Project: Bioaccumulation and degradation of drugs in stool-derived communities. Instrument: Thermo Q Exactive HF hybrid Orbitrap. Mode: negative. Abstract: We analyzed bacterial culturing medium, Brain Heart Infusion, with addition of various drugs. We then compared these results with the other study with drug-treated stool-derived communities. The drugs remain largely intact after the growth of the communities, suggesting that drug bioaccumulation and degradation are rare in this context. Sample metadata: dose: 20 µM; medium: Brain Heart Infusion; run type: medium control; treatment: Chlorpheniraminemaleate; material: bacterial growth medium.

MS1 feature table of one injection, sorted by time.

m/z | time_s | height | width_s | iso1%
166.050 | 33 | 3.0e5 | 5 | -
190.894 | 33 | 2.5e5 | 3 | -
329.233 | 33 | 2.4e5 | 2 | -
277.842 | 33 | 2.3e5 | 4 | -
239.868 | 33 | 2.2e5 | 5 | -
143.071 | 33 | 1.8e5 | 11 | -
196.097 | 33 | 1.2e5 | 7 | -
210.077 | 33 | 1.3e6 | 3 | 10
129.019 | 33 | 9.2e5 | 4 | -
173.081 | 33 | 6.0e5 | 3 | -
126.019 | 33 | 5.3e5 | 2 | -
299.198 | 33 | 1.5e5 | 5 | -
330.135 | 34 | 3.9e5 | 2 | -
268.971 | 34 | 2.5e5 | 2 | -
358.166 | 34 | 2.1e5 | 7 | -
182.991 | 34 | 1.9e5 | 4 | -
115.982 | 34 | 1.6e5 | 4 | -
95.024 | 34 | 1.0e6 | 4 | -
220.947 | 34 | 9.0e5 | 3 | -
284.934 | 34 | 4.0e5 | 3 | -
285.182 | 34 | 3.7e5 | 5 | -
242.013 | 34 | 3.7e5 | 4 | -
250.108 | 34 | 3.2e5 | 5 | -
115.350 | 34 | 3.1e5 | 5 | -
114.657 | 34 | 2.9e5 | 5 | -
222.944 | 34 | 2.9e5 | 3 | -
309.146 | 34 | 2.6e5 | 4 | -
211.941 | 34 | 1.7e5 | 5 | -
170.938 | 34 | 1.6e5 | 2 | -
109.040 | 34 | 1.4e5 | 4 | -
214.928 | 35 | 7.2e5 | 3 | -
153.030 | 35 | 3.6e5 | 3 | -
421.187 | 35 | 2.7e5 | 2 | -
185.043 | 35 | 2.6e5 | 3 | -
275.845 | 35 | 2.5e5 | 4 | -
197.926 | 35 | 2.4e5 | 5 | -
309.124 | 35 | 1.8e5 | 3 | -
437.291 | 35 | 1.8e5 | 2 | -
167.034 | 35 | 3.6e5 | 5 | -
275.140 | 35 | 2.7e5 | 5 | -
182.009 | 35 | 2.3e5 | 5 | -
317.172 | 35 | 1.3e5 | 5 | -
283.926 | 35 | 1.2e5 | 2 | -
206.896 | 35 | 1.2e5 | 6 | -
218.085 | 36 | 8.7e5 | 7 | -
103.039 | 36 | 7.3e5 | 2 | -
255.932 | 36 | 6.8e5 | 6 | -
159.066 | 36 | 4.5e5 | 3 | -
204.899 | 36 | 3.9e5 | 6 | -
205.073 | 36 | 3.4e5 | 3 | -
216.980 | 36 | 3.3e5 | 5 | -
273.088 | 36 | 2.7e5 | 5 | -
245.093 | 36 | 1.7e5 | 4 | -
274.093 | 36 | 1.5e5 | 21 | -
249.153 | 36 | 3.2e5 | 4 | -
333.028 | 36 | 1.8e5 | 2 | -
457.120 | 36 | 1.5e5 | 3 | -
244.028 | 36 | 1.4e5 | 7 | -
330.976 | 36 | 1.4e5 | 2 | -
255.129 | 36 | 1.0e6 | 3 | -
229.033 | 36 | 6.8e5 | 3 | 13
260.970 | 36 | 6.7e5 | 3 | -
207.051 | 36 | 2.6e5 | 5 | -
323.098 | 36 | 2.3e5 | 2 | -
382.199 | 37 | 1.0e6 | 6 | 21
71.002 | 37 | 3.2e5 | 3 | -
198.077 | 37 | 2.5e5 | 5 | -
123.019 | 37 | 1.5e5 | 4 | -
305.114 | 37 | 1.2e6 | 5 | 20
186.023 | 37 | 7.6e5 | 4 | -
142.032 | 37 | 7.0e5 | 4 | -
220.098 | 37 | 5.5e5 | 4 | -
78.985 | 37 | 4.2e5 | 4 | -
262.109 | 37 | 3.0e5 | 4 | -
202.072 | 37 | 2.5e5 | 4 | -
295.085 | 37 | 2.1e5 | 3 | -
108.045 | 37 | 1.7e5 | 5 | -
165.074 | 37 | 1.5e5 | 23 | -
303.138 | 37 | 1.3e5 | 2 | -
184.043 | 37 | 1.3e5 | 5 | -
535.257 | 37 | 1.2e5 | 2 | -
271.166 | 38 | 5.9e5 | 8 | -
202.964 | 38 | 5.0e5 | 2 | -
228.033 | 38 | 4.9e5 | 6 | -
125.024 | 38 | 3.7e5 | 3 | -
171.027 | 38 | 3.2e5 | 2 | -
199.981 | 38 | 2.1e5 | 6 | -
451.293 | 38 | 1.8e5 | 5 | -
85.029 | 38 | 1.7e5 | 7 | -
339.156 | 38 | 1.7e5 | 5 | -
140.071 | 38 | 1.6e5 | 8 | -
373.161 | 38 | 1.5e5 | 5 | -
278.140 | 38 | 1.5e5 | 3 | -
295.130 | 38 | 1.3e5 | 5 | -
257.114 | 38 | 4.3e5 | 11 | -
303.156 | 38 | 3.6e5 | 4 | -
206.997 | 38 | 2.4e5 | 4 | -
212.038 | 38 | 2.2e5 | 4 | -
160.841 | 38 | 2.0e5 | 4 | -
283.166 | 38 | 1.9e5 | 5 | -
245.097 | 38 | 1.9e5 | 2 | -
241.029 | 38 | 1.8e5 | 4 | -
264.018 | 38 | 1.8e5 | 8 | -
185.962 | 38 | 1.6e5 | 2 | -
216.124 | 38 | 1.4e5 | 9 | -
331.178 | 38 | 1.4e5 | 5 | -
299.919 | 38 | 1.3e5 | 6 | -
257.151 | 38 | 9.4e5 | 4 | 15
139.050 | 38 | 7.9e5 | 2 | -
180.981 | 38 | 3.7e5 | 10 | -
240.085 | 38 | 2.7e5 | 3 | -
162.838 | 38 | 2.2e5 | 2 | -
318.028 | 38 | 2.2e5 | 3 | -
445.194 | 38 | 1.2e5 | 2 | -
178.965 | 39 | 2.6e5 | 2 | -
257.076 | 39 | 1.8e5 | 3 | -
144.045 | 39 | 7.8e5 | 4 | -
349.137 | 39 | 1.9e5 | 3 | -
139.039 | 39 | 1.7e5 | 5 | -
294.914 | 39 | 1.6e5 | 2 | -
334.126 | 39 | 1.5e5 | 4 | -
231.918 | 39 | 1.5e5 | 3 | -
254.103 | 39 | 1.4e5 | 8 | -
320.146 | 40 | 1.1e6 | 3 | 12
334.162 | 40 | 3.6e5 | 5 | -
263.850 | 40 | 3.2e5 | 4 | -
235.093 | 40 | 3.0e5 | 3 | -
404.105 | 40 | 1.9e5 | 5 | -
352.009 | 40 | 1.7e5 | 3 | -
369.116 | 40 | 1.3e5 | 2 | -
208.856 | 40 | 1.3e5 | 6 | -
209.082 | 40 | 1.2e5 | 5 | -
131.034 | 40 | 1.2e6 | 2 | -
189.858 | 40 | 9.6e5 | 7 | -
145.050 | 40 | 9.0e5 | 3 | -
195.935 | 40 | 5.4e5 | 5 | -
207.918 | 40 | 5.2e5 | 5 | -
173.926 | 40 | 1.5e5 | 8 | -
163.928 | 40 | 1.3e5 | 6 | -
188.092 | 40 | 1.3e5 | 2 | -
103.919 | 40 | 2.9e5 | 4 | -
240.902 | 40 | 2.3e5 | 4 | -
167.931 | 40 | 1.8e5 | 7 | -
141.055 | 40 | 1.8e5 | 3 | -
265.847 | 40 | 1.3e5 | 4 | -
290.869 | 41 | 6.4e5 | 4 | -
224.909 | 41 | 4.8e5 | 5 | -
204.070 | 41 | 2.1e5 | 6 | -
180.030 | 41 | 1.7e5 | 8 | -
308.967 | 41 | 1.4e5 | 5 | -
193.910 | 41 | 1.3e5 | 4 | -
111.957 | 41 | 1.3e5 | 6 | -
337.957 | 41 | 1.2e5 | 3 | -
220.969 | 41 | 1.2e5 | 6 | -
102.985 | 41 | 5.4e5 | 4 | -
121.076 | 41 | 2.6e5 | 3 | -
170.883 | 41 | 2.5e5 | 6 | -
257.819 | 41 | 1.9e5 | 6 | -
143.864 | 41 | 1.3e5 | 6 | -
124.040 | 42 | 1.4e6 | 6 | 7
114.055 | 42 | 9.0e5 | 8 | -
168.886 | 42 | 8.4e5 | 6 | -
212.884 | 42 | 5.5e5 | 5 | -
337.993 | 42 | 3.7e5 | 4 | -
366.152 | 42 | 3.3e5 | 6 | -
195.953 | 42 | 3.3e5 | 5 | -
186.897 | 42 | 2.8e5 | 5 | -
162.939 | 42 | 2.5e5 | 5 | -
388.136 | 42 | 2.3e5 | 5 | -
191.855 | 42 | 2.0e5 | 7 | -
63.992 | 42 | 1.6e5 | 6 | -
141.867 | 42 | 1.5e5 | 7 | -
222.830 | 42 | 1.5e5 | 5 | -
431.215 | 42 | 1.5e5 | 6 | -
129.975 | 42 | 1.5e5 | 6 | -
368.146 | 42 | 1.4e5 | 6 | -
239.067 | 42 | 1.2e6 | 2 | 12
239.904 | 42 | 1.1e6 | 4 | -
248.922 | 42 | 1.0e6 | 6 | -
264.088 | 42 | 6.2e5 | 5 | -
320.110 | 42 | 4.2e5 | 5 | -
221.078 | 42 | 3.4e5 | 4 | -
245.895 | 42 | 3.2e5 | 4 | -
272.093 | 42 | 3.1e5 | 8 | -
122.893 | 42 | 2.5e5 | 5 | -
213.916 | 42 | 2.2e5 | 5 | -
126.055 | 42 | 2.1e5 | 6 | -
255.822 | 42 | 2.0e5 | 6 | -
292.896 | 42 | 1.9e5 | 4 | -
172.007 | 42 | 1.8e5 | 8 | -
293.097 | 42 | 1.8e5 | 6 | -
351.918 | 42 | 1.7e5 | 4 | -
272.076 | 42 | 1.6e5 | 4 | -
231.943 | 42 | 1.5e5 | 4 | -
140.017 | 42 | 1.5e5 | 8 | -
315.099 | 42 | 1.5e5 | 5 | -
60.475 | 42 | 1.5e5 | 4 | -
60.474 | 42 | 1.3e5 | 5 | -
253.046 | 42 | 1.2e5 | 3 | -
149.027 | 43 | 9.0e5 | 6 | -
